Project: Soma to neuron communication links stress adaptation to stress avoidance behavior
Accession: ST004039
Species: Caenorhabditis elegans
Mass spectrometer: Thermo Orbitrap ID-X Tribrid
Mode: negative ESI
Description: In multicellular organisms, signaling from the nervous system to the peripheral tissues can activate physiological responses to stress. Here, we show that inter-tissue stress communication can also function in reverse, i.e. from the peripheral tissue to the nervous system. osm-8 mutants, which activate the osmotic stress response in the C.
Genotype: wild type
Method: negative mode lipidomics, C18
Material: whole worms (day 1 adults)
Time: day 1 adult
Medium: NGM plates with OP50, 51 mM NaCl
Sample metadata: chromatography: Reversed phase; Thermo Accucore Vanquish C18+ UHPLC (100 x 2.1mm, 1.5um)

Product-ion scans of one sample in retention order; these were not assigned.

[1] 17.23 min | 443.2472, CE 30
mz = { 52.4872,57.2442,59.0138,80.2341,98.4783,108.1553,203.3777,359.1542,427.2172 };
intensity = { 14,14,20,14,12,13,13,100,56 };

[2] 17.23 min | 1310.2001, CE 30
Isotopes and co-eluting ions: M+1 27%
mz = { 204.7936,461.1790,548.6595,622.5773,623.5850,624.5900,625.5944,626.5953,1160.7551 };
intensity = { 16,14,13,41,82,100,63,18,14 };

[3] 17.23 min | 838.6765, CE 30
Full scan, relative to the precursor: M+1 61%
mz = { 171.1028,173.9305,213.0774,215.0558,215.0924,295.2649,604.8239,622.5784,756.5885 };
intensity = { 5,5,4,7,100,18,5,17,5 };

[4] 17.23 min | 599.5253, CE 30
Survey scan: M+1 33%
mz = { 89.9130,350.9465 };
intensity = { 98,100 };

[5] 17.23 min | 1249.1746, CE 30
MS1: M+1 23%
mz = { 159.0120,195.0500,263.7609,296.8567,380.3535,381.3559,508.4854,622.5771,623.5801,624.5833,625.5852 };
intensity = { 4,4,4,4,7,5,4,60,100,62,26 };

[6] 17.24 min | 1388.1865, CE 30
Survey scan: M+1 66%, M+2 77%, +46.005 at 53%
mz = { 296.7264,329.6523,471.9816,538.8395 };
intensity = { 97,89,100,94 };

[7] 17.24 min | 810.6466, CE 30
mz = { 87.0089,127.0408,129.0555,140.0119,142.1731,143.0713,187.0614,187.0982,187.1326,281.2494,305.2487,306.2542,325.3118,522.3553,750.4617 };
intensity = { 3,3,3,5,3,49,14,9,3,4,100,8,32,3,5 };

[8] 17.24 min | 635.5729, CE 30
mz = { 81.9778,87.3901,205.0202,413.0612 };
intensity = { 92,100,99,94 };

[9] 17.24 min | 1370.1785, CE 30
mz = { 281.2491,282.2540,283.2569,295.2651,296.2681,337.7276,442.8956,444.2747,743.5840,744.5954,745.5890,746.5912,908.9052 };
intensity = { 100,57,29,20,16,16,15,14,22,40,36,24,15 };

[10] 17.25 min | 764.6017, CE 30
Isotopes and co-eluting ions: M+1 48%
mz = { 141.0169,622.5781 };
intensity = { 100,3 };

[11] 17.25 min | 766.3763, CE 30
mz = { 89.1120,97.8925,99.0453,141.0168,142.0200,143.0349,143.0718,393.9539,448.8059,606.6468,622.5782,748.4589 };
intensity = { 3,2,5,100,16,23,5,2,2,2,4,6 };

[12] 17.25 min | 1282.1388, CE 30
mz = { 209.0824,296.4617,403.9809 };
intensity = { 99,100,96 };
